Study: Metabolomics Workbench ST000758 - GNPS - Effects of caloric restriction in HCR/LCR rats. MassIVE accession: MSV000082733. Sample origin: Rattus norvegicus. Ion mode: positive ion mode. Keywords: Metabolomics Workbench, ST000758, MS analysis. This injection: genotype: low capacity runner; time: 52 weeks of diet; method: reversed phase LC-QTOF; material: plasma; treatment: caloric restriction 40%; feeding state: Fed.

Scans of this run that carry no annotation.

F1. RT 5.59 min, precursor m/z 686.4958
# s 40-100%
369.3508 / 686.4984
# m 10-40%
651.4670
# w 0-10%
161.1320 / 243.2101 / 265.1092 / 367.3406 / 370.3566 / 633.4476 / 651.5043 / 669.4774

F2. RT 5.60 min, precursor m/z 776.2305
# s 40-100%
776.2277
# m 10-40%
281.0499 / 341.0169 / 355.0695 / 371.1024 / 429.0871 / 445.1200 / 503.1017 / 741.1895
# w 0-10%
184.0716 / 223.0623 / 266.9982 / 285.0102 / 297.0824 / 299.0615 / 359.0329 / 389.1060 / 415.0306 / 519.1287 / 519.1468 / 593.4587 / 717.4459 / 725.1682 / 741.5096

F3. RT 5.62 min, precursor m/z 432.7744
# s 40-100%
341.1784 / 432.7751
# m 10-40%
167.0679 / 359.1845
# w 0-10%
86.1000 / 125.0038 / 162.9525 / 163.0150 / 165.0920 / 166.0652 / 207.0365 / 323.2305 / 423.7674

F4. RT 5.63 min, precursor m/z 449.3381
# s 40-100%
59.0628 / 449.3407
# w 0-10%
57.0729 / 141.1625 / 149.0218 / 150.0257 / 151.0335 / 407.3543

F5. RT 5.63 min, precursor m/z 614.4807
# s 40-100%
369.3512 / 614.4789
# m 10-40%
597.4494
# w 0-10%
370.3531 / 573.3169 / 596.4674

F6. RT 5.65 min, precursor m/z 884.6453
# s 40-100%
808.5837 / 826.5914 / 884.6341
# m 10-40%
184.0728

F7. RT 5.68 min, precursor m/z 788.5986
# s 40-100%
730.5359 / 788.5889
# m 10-40%
184.0733 / 770.6006
# w 0-10%
369.3496 / 753.5764 / 756.5460 / 771.5450

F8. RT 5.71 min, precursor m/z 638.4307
# s 40-100%
621.3071 / 638.4328
# m 10-40%
88.1130 / 509.1851 / 565.2443
# w 0-10%
279.1173 / 335.1759 / 453.1212 / 603.4993

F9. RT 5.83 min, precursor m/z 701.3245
# s 40-100%
184.0720
# w 0-10%
340.2924 / 369.3578 / 383.3172 / 383.3357 / 648.5045 / 666.5118 / 666.5321 / 684.4965

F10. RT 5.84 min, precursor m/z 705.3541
# s 40-100%
184.0735
# m 10-40%
185.0765 / 186.0777
# w 0-10%
687.5674

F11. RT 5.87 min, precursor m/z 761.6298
# s 40-100%
703.5741
# m 10-40%
184.0728 / 761.6235

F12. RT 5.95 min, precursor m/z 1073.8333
# s 40-100%
1073.8304
# w 0-10%
184.0772 / 369.3460 / 502.5029 / 520.5056 / 627.5281 / 627.5530 / 704.5745 / 704.5947 / 722.5401 / 722.5699 / 723.0599 / 725.5508 / 728.5488 / 744.5464 / 756.5392 / 762.5393 / 780.5392 / 782.5707 / 783.5784 / 789.6201 / 806.4568 / 808.5729 / 814.0911 / 865.5162 / 1002.6505 / 1002.6997 / 1055.7323

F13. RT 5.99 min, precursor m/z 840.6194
# s 40-100%
782.5684
# m 10-40%
184.0737 / 822.5995

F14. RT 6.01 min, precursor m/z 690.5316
# s 40-100%
690.5402
# m 10-40%
184.0738 / 369.3507
# w 0-10%
370.3557 / 371.3572 / 575.5132 / 595.4294 / 655.4882 / 673.5042

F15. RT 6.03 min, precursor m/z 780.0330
# s 40-100%
184.0733
# w 0-10%
369.3474 / 596.4677

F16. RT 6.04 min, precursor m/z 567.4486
# s 40-100%
567.4473
# m 10-40%
369.3466
# w 0-10%
107.0852 / 147.1184 / 149.1298 / 161.1345 / 163.0797 / 175.1487 / 181.0975 / 183.1017 / 199.0746 / 199.1091 / 203.1757 / 215.1763 / 233.2449 / 367.3326 / 369.3718 / 370.3511 / 381.3470 / 385.3377 / 502.3173 / 549.4163

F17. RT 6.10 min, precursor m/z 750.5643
# s 40-100%
383.3305 / 750.5618
# m 10-40%
369.3509 / 715.5391 / 733.5364
# w 0-10%
184.0701 / 351.2155 / 367.3326 / 697.5416 / 732.5463

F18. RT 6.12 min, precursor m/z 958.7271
# s 40-100%
905.6827 / 958.7206
# m 10-40%
887.6774 / 923.6890
# w 0-10%
59.0634 / 611.4671 / 613.4610 / 613.4889 / 615.4995 / 623.4335 / 629.4720 / 649.4285 / 705.5192 / 763.5505 / 765.5591 / 787.5781 / 799.5695 / 805.5871 / 823.5980 / 869.6767 / 922.6506 / 940.6733 / 940.7245 / 941.6259 / 941.7056

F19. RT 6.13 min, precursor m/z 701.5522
# s 40-100%
383.3301 / 666.5154 / 683.5605 / 701.5488
# m 10-40%
264.2682 / 265.2704 / 339.2861 / 340.2951 / 521.5117 / 684.4834
# w 0-10%
119.0842 / 184.0711 / 310.2248 / 369.3505 / 370.3601 / 503.4973 / 520.5061 / 641.5090 / 648.5129

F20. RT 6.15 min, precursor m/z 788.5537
# s 40-100%
369.3526 / 788.5432
# w 0-10%
184.0726 / 370.3537 / 371.3592 / 717.5397 / 735.5462 / 753.5607 / 771.5782

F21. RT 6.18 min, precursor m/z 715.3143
# s 40-100%
383.3276 / 698.4978
# m 10-40%
333.2065 / 369.3340 / 369.3541 / 370.3586
# w 0-10%
600.5019

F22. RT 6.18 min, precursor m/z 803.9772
# s 40-100%
184.0726 / 782.5658 / 783.5690
# m 10-40%
784.5732
# w 0-10%
185.0758 / 369.3513 / 370.3553 / 621.4793 / 745.4719

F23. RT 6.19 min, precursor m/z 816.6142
# s 40-100%
758.5673
# m 10-40%
184.0726 / 798.6307
# w 0-10%
782.5646 / 783.5638 / 784.5790 / 806.5598 / 807.5679 / 808.5750

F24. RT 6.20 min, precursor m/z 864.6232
# s 40-100%
806.5612
# m 10-40%
184.0730 / 846.6319 / 864.6278

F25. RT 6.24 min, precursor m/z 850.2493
# s 40-100%
850.2490
# m 10-40%
355.0694 / 371.1023 / 429.0906 / 445.1211 / 815.2198
# w 0-10%
184.0749 / 221.0829 / 223.0646 / 267.0034 / 281.0522 / 297.0806 / 299.0660 / 341.0189 / 389.1111 / 463.1429 / 503.1139 / 519.1353 / 577.1248 / 762.5854 / 815.1899

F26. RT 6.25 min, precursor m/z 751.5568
# s 40-100%
369.3467 / 384.3358 / 579.5245
# m 10-40%
184.0750 / 367.3436 / 370.3546 / 383.2040 / 383.3322 / 716.5335 / 733.5578 / 734.5319 / 734.5605
# w 0-10%
147.1189 / 186.0778 / 364.2177 / 368.3422 / 590.4977 / 715.5424 / 716.4894

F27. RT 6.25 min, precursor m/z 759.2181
# s 40-100%
184.0727
# m 10-40%
185.0752
# w 0-10%
86.0978 / 124.9997 / 184.9618 / 756.1304 / 757.1325

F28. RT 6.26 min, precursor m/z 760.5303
# s 40-100%
184.0728 / 185.0756
# m 10-40%
186.0774 / 758.1298
# w 0-10%
124.9997

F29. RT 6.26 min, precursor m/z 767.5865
# s 40-100%
758.5660 / 759.5702
# m 10-40%
184.0730
# w 0-10%
760.5701

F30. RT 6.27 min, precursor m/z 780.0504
# s 40-100%
184.0731 / 758.5670 / 759.5712
# m 10-40%
760.5728
# w 0-10%
185.0758

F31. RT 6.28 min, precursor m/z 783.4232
# s 40-100%
184.0726 / 185.0755
# m 10-40%
781.0536
# w 0-10%
124.9993

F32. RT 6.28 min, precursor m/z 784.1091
# s 40-100%
184.0728
# m 10-40%
185.0755

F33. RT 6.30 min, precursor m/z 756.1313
# s 40-100%
184.0725 / 369.3512
# m 10-40%
185.0730 / 370.3592 / 371.3618 / 685.5934 / 721.4734
# w 0-10%
185.0893 / 207.2007 / 335.2205 / 367.3258

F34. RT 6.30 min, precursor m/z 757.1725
# s 40-100%
184.0727
# m 10-40%
185.0794 / 369.3510 / 478.3252 / 703.5679 / 732.5376
# w 0-10%
185.0893 / 215.1819 / 367.3399 / 370.3551 / 755.1046

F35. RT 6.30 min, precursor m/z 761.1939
# s 40-100%
184.0729
# m 10-40%
185.0758 / 186.0773
# w 0-10%
124.9993

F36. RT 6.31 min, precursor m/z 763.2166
# s 40-100%
184.0731 / 185.0759 / 186.0762
# m 10-40%
187.0797 / 760.5709
# w 0-10%
188.0778 / 369.3464 / 704.4775 / 707.5050 / 721.5797 / 748.5877 / 749.5942 / 750.5859 / 759.5890 / 761.5737 / 761.5905

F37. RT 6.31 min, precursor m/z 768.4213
# s 40-100%
579.5312
# m 10-40%
758.5660 / 759.5703 / 760.5728
# w 0-10%
184.0730 / 751.5460

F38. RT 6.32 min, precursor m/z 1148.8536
# s 40-100%
758.5669
# m 10-40%
759.5736 / 780.5452 / 781.5469 / 782.5666
# w 0-10%
184.0724

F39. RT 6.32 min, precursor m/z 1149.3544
# s 40-100%
758.5663 / 782.5649
# m 10-40%
759.5674
# w 0-10%
184.0728 / 780.5479 / 781.5513 / 783.5739 / 1149.3392

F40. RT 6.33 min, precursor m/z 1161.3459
# s 40-100%
758.5654 / 782.5661 / 1161.3406
# m 10-40%
184.0722 / 759.5663 / 780.5443 / 781.5512 / 783.5708 / 806.5689
# w 0-10%
784.5679 / 805.5443

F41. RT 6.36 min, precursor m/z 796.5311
# s 40-100%
184.0729 / 737.4497
# m 10-40%
369.3501 / 579.5279 / 580.5342 / 778.5712 / 779.5693 / 784.5850 / 785.5852
# w 0-10%
162.9560 / 397.3833 / 577.5184 / 743.5606 / 758.5646 / 761.5506 / 761.5809

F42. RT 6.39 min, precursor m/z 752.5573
# s 40-100%
369.3505 / 580.5372
# m 10-40%
367.3330 / 383.3311 / 717.5432
# w 0-10%
331.1884 / 349.2017 / 367.2096 / 579.5327 / 579.5547 / 699.5389 / 735.5452

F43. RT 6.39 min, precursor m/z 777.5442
# s 40-100%
777.5433
# m 10-40%
502.3269 / 758.5675
# w 0-10%
125.0007 / 184.0732 / 369.3561 / 409.2230 / 443.2527 / 478.3274 / 479.3387 / 496.3352 / 521.3105 / 575.5027 / 637.4151 / 649.4205 / 664.2702 / 737.4298 / 737.4592 / 742.5462 / 742.5791 / 754.5802 / 759.5562 / 760.5630 / 762.5741 / 768.5487

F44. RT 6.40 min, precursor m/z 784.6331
# s 40-100%
184.0731
# m 10-40%
782.0662
# w 0-10%
124.9998 / 184.9620 / 185.0736 / 522.3550

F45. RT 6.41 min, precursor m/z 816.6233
# s 40-100%
758.5691
# m 10-40%
184.0732 / 816.6182

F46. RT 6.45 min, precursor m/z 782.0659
# s 40-100%
184.0731
# m 10-40%
759.5682 / 760.5740
# w 0-10%
722.4793 / 758.5710 / 761.5773 / 780.5560

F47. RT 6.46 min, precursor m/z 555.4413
# s 40-100%
369.3534
# m 10-40%
537.5093 / 555.4355
# w 0-10%
170.0819 / 175.1586 / 215.1843 / 243.2128 / 287.2687 / 520.4574 / 538.4132

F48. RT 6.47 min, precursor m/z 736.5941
# s 40-100%
369.3527
# m 10-40%
184.0730 / 185.0770 / 367.3352 / 370.3546 / 383.3306 / 579.5291 / 683.5368 / 701.5431 / 719.5587
# w 0-10%
186.0788 / 259.2440 / 315.1958 / 351.2140 / 718.5641

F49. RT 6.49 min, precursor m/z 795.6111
# s 40-100%
579.5336
# m 10-40%
778.5538

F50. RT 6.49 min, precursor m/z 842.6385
# s 40-100%
784.5825
# m 10-40%
184.0733 / 842.6337

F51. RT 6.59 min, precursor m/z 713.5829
# s 40-100%
383.3297 / 384.3326 / 678.5502
# m 10-40%
368.3416 / 369.3466 / 370.3497 / 695.4794 / 695.5408 / 696.5776
# w 0-10%
184.0722 / 219.2121 / 384.7848 / 416.3285 / 564.5080 / 660.4557 / 696.5567
